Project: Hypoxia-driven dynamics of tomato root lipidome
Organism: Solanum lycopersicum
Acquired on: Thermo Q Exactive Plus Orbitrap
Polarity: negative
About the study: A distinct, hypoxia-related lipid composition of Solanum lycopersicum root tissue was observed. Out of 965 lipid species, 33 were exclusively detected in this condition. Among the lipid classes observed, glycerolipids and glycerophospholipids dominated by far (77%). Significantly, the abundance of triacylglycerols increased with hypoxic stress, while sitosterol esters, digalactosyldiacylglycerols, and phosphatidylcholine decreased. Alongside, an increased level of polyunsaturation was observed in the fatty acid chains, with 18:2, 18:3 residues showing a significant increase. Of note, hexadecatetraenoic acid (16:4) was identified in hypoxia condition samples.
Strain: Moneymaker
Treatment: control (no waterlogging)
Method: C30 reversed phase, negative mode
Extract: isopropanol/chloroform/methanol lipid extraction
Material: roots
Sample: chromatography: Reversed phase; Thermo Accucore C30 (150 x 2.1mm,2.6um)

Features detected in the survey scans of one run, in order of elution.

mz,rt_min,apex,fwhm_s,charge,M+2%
826.597,19.92,1.9e5,11,1,-
127.039,19.92,1.4e5,6,-,-
914.612,19.92,7.9e4,8,-,-
288.865,19.94,7.8e4,35,-,-
858.665,19.94,5.5e4,11,-,-
307.904,19.94,5.4e4,55,-,-
112.980,19.97,2.4e5,48,-,-
112.945,20.00,2.1e5,11,-,-
158.967,20.00,8.6e4,43,-,-
118.923,20.02,5.0e5,31,-,-
784.586,20.02,3.9e5,10,1,14
203.883,20.02,8.0e4,14,-,-
840.612,20.02,7.3e4,10,1,-
159.893,20.05,1.9e5,206,-,-
998.722,20.05,1.7e5,11,1,-
113.024,20.05,1.6e5,13,-,-
146.922,20.08,2.5e5,14,-,-
723.578,20.10,8.2e4,10,-,-
158.892,20.10,7.9e4,21,-,-
437.206,20.13,2.1e5,72,-,-
112.998,20.13,8.2e4,21,-,-
159.041,20.13,6.0e4,27,-,-
780.597,20.21,1.5e5,18,1,-
248.960,20.24,5.2e5,10,-,-
219.878,20.24,4.7e5,69,-,-
342.855,20.24,3.8e5,61,-,-
190.888,20.24,3.2e5,50,-,-
643.179,20.24,2.9e5,22,1,18
187.888,20.24,2.1e5,51,-,-
336.856,20.24,2.0e5,18,1,48
201.858,20.24,1.9e5,11,-,-
598.191,20.24,1.6e5,74,-,-
135.894,20.24,1.4e5,13,-,-
826.588,20.24,1.4e5,18,1,-
164.894,20.24,1.3e5,129,-,-
193.879,20.24,1.1e5,10,-,-
210.848,20.24,1.0e5,21,-,-
206.850,20.24,1.0e5,16,-,-
332.855,20.24,9.7e4,14,-,-
158.909,20.24,9.0e4,80,-,-
